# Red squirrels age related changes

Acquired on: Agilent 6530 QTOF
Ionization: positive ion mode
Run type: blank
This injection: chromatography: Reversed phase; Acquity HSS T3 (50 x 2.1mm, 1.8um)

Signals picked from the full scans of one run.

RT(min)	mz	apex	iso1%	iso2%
0.49	167.013	8.3e4	6	-
0.50	125.987	1.1e6	4	1
0.50	84.961	3.5e5	1	1
0.50	214.918	1.2e5	-	-
0.50	255.945	4.2e4	7	-
0.51	239.967	1.5e5	19	16
0.51	198.941	1.3e5	16	17
0.51	328.899	3.0e4	20	19
0.52	110.009	1.2e6	16	13
0.52	151.036	5.0e5	18	14
0.52	223.990	1.9e5	-	-
0.52	225.988	5.9e4	18	7
0.52	224.991	5.8e4	-	-
0.52	182.963	3.1e4	-	-
0.52	265.016	2.8e4	-	-
0.54	147.113	3.1e4	7	-
0.55	272.945	2.8e4	-	-
0.55	288.921	2.7e4	-	-
0.56	226.952	1.6e5	-	-
0.56	90.977	9.6e4	-	-
0.56	242.926	6.8e4	-	-
0.56	158.964	5.5e4	-	-
0.56	430.915	2.4e4	-	-
0.56	362.927	2.3e4	-	-
0.58	216.923	3.2e4	-	-
0.62	280.091	3.5e4	-	-
0.64	118.066	2.8e5	6	-
0.64	114.046	5.7e4	8	-
0.64	136.027	3.3e4	-	-
0.64	279.169	2.7e4	-	-
0.65	61.023	2.7e5	2	-
0.65	121.051	3.1e4	-	-
0.66	146.096	3.6e4	-	-
0.66	129.045	3.1e4	-	-
0.70	118.083	5.9e5	6	-
0.70	72.079	4.5e5	5	-
0.70	192.028	2.8e4	9	6
0.71	337.059	6.6e4	13	3
0.71	353.032	2.8e4	15	-
0.72	258.109	2.4e4	-	-
0.74	315.079	1.3e6	12	2
0.74	215.015	1.2e5	7	-
0.74	645.125	3.5e4	24	14
0.74	629.153	8.6e4	23	7
0.74	943.225	2.4e4	38	15
0.79	293.098	2.2e6	12	2
0.86	130.050	3.2e5	6	-
0.86	152.032	1.2e5	6	1
0.86	84.045	3.0e4	6	-
0.89	118.086	7.2e5	6	1
0.89	72.081	5.6e5	5	-
0.94	204.123	8.6e4	11	2
0.94	276.828	5.5e4	45	-
0.94	414.738	2.7e4	39	-
0.96	130.084	5.9e4	9	-
0.99	150.058	3.9e5	7	5
0.99	133.032	6.2e4	8	-
0.99	104.053	3.7e4	5	5
1.01	169.036	4.1e5	7	1
1.03	221.095	2.7e4	12	6
1.05	215.016	1.1e5	7	2
1.11	137.046	1.5e5	8	-
1.11	159.027	3.4e4	-	-
1.12	175.001	3.4e4	-	-
1.12	123.055	3.2e4	10	-
1.22	152.031	5.0e4	-	-
1.23	130.050	1.7e5	7	-
1.24	129.052	1.3e5	-	-
1.28	154.046	2.3e4	10	-
1.33	218.138	3.4e4	19	-
1.34	136.075	6.9e4	-	-
1.34	182.081	1.0e6	10	1
1.34	165.054	1.6e5	10	-
1.34	204.063	3.2e4	13	4
1.36	229.154	3.1e4	-	-
1.53	86.097	1.5e6	6	-
1.54	132.102	3.4e6	7	1
1.54	154.084	3.6e4	9	-
1.59	322.188	2.3e4	19	-
1.65	218.139	4.0e4	12	-
1.67	177.102	2.6e4	13	-
1.72	131.076	1.2e5	-	-
1.82	153.065	4.7e4	-	-
1.91	162.059	2.3e6	8	5
2.07	233.127	2.8e4	25	-
2.15	229.640	2.8e4	27	-
2.24	209.093	9.1e4	12	11
2.24	192.066	2.6e4	23	-
2.33	173.079	2.6e4	8	-
2.39	346.158	3.1e4	58	-
2.55	247.093	2.8e4	10	-
2.57	166.052	3.8e6	11	1
2.57	120.048	7.8e5	9	-
2.57	188.033	5.0e4	11	-
2.57	149.026	3.2e4	12	-
2.72	122.057	4.7e4	7	-
2.80	233.619	3.2e4	27	-
2.85	232.154	5.4e4	13	-
3.15	152.071	7.4e4	10	-
3.53	157.084	3.1e4	9	-
3.54	355.702	3.8e4	40	-
3.55	181.073	2.0e5	9	1
3.63	231.171	5.7e4	-	-
3.64	595.281	2.3e4	29	6
3.68	205.098	2.7e6	14	36
3.68	188.071	1.2e6	-	-
3.68	189.070	5.3e5	11	1
3.69	409.188	9.9e4	27	71
3.69	207.219	6.7e4	-	-
3.69	227.079	4.6e4	16	36
3.84	139.073	2.4e4	9	-
3.90	157.084	8.2e4	8	-
3.95	399.236	2.4e4	23	4
3.96	220.120	2.4e5	13	1
4.00	185.129	3.5e4	11	-
4.00	207.110	3.1e4	11	-
4.20	247.145	2.4e5	16	2
4.30	253.143	4.6e4	30	-
4.30	505.277	3.4e4	28	6
4.33	181.072	3.5e5	10	1
4.37	172.133	6.3e4	10	1
4.46	157.084	5.0e4	-	-
4.48	147.057	3.1e4	12	-
4.52	181.072	6.7e4	-	-
4.59	114.092	2.6e5	9	1
4.59	136.073	1.7e5	8	1
4.59	227.176	5.4e4	16	-
4.59	249.158	3.7e4	14	2
4.67	246.170	6.2e4	14	-
4.72	261.145	7.9e4	14	-
4.86	351.525	2.9e5	56	-
4.86	526.783	9.4e4	52	-
4.92	202.048	1.3e5	11	2
4.93	180.066	1.2e5	11	2
4.93	105.034	3.4e4	9	-
4.97	275.497	4.4e4	46	-
5.04	379.220	3.8e4	37	-
5.06	358.209	3.2e4	41	-
5.15	125.986	2.8e4	-	-
5.35	551.213	3.1e4	30	-
5.36	488.323	3.4e4	30	5
5.46	121.051	1.2e6	7	-
5.46	139.062	1.1e6	8	1
5.72	197.131	3.8e4	12	-
5.81	448.735	8.3e4	44	-
5.91	387.202	3.2e4	47	-
6.01	195.089	9.7e5	10	1
6.13	305.159	4.2e4	15	3
6.21	245.187	2.3e4	15	-
6.50	510.306	1.1e5	27	5
6.51	160.134	4.9e4	9	-
6.54	299.173	1.6e5	31	-
6.63	254.061	5.3e4	14	-
6.64	276.042	4.0e4	13	7
6.67	334.692	3.9e5	37	-
6.68	690.355	2.4e4	35	11
6.70	757.401	5.3e4	43	11
6.71	379.205	1.9e5	43	-
6.73	371.681	1.3e5	41	-
6.78	245.187	6.9e4	12	2
6.79	197.116	9.7e4	11	1
6.88	366.207	2.3e4	41	-
7.12	352.865	5.8e4	60	-
7.16	349.184	9.6e4	15	3
7.16	327.202	2.8e4	15	3
7.16	344.229	2.3e4	18	-
7.16	260.186	2.3e4	16	-
7.27	256.016	3.3e4	13	68
7.47	355.859	3.6e4	64	-
7.57	206.082	2.8e4	14	-
7.67	359.527	4.1e4	58	-
8.07	393.211	1.3e5	17	3
8.07	388.254	4.1e4	18	4
8.07	371.228	3.5e4	19	-
8.09	256.110	3.6e4	15	34
8.10	506.280	6.7e4	4	-
8.10	279.171	6.3e4	17	2
8.10	506.030	5.9e4	67	-
8.25	354.195	2.0e5	64	-
8.25	530.788	1.2e5	60	-
8.25	348.192	4.6e4	62	-
8.25	321.673	2.6e4	38	-
8.42	360.858	3.6e4	66	-
8.43	549.788	1.2e6	62	-
8.43	366.862	1.8e5	64	-
8.43	550.492	4.1e4	-	-
8.43	560.778	3.0e4	62	-
8.43	379.510	2.6e4	64	-
8.58	176.071	7.8e4	14	2
8.66	329.140	6.1e5	20	3
8.66	715.274	3.8e5	42	12
8.66	283.134	3.0e5	19	-
8.66	311.129	2.6e5	21	-
8.66	285.149	1.6e5	20	3
8.66	712.263	4.0e4	86	-
8.66	239.143	3.7e4	22	-
8.67	369.132	1.9e5	20	4
8.67	267.139	9.4e4	19	3
8.67	364.176	8.8e4	21	-
8.67	343.155	4.3e4	24	5
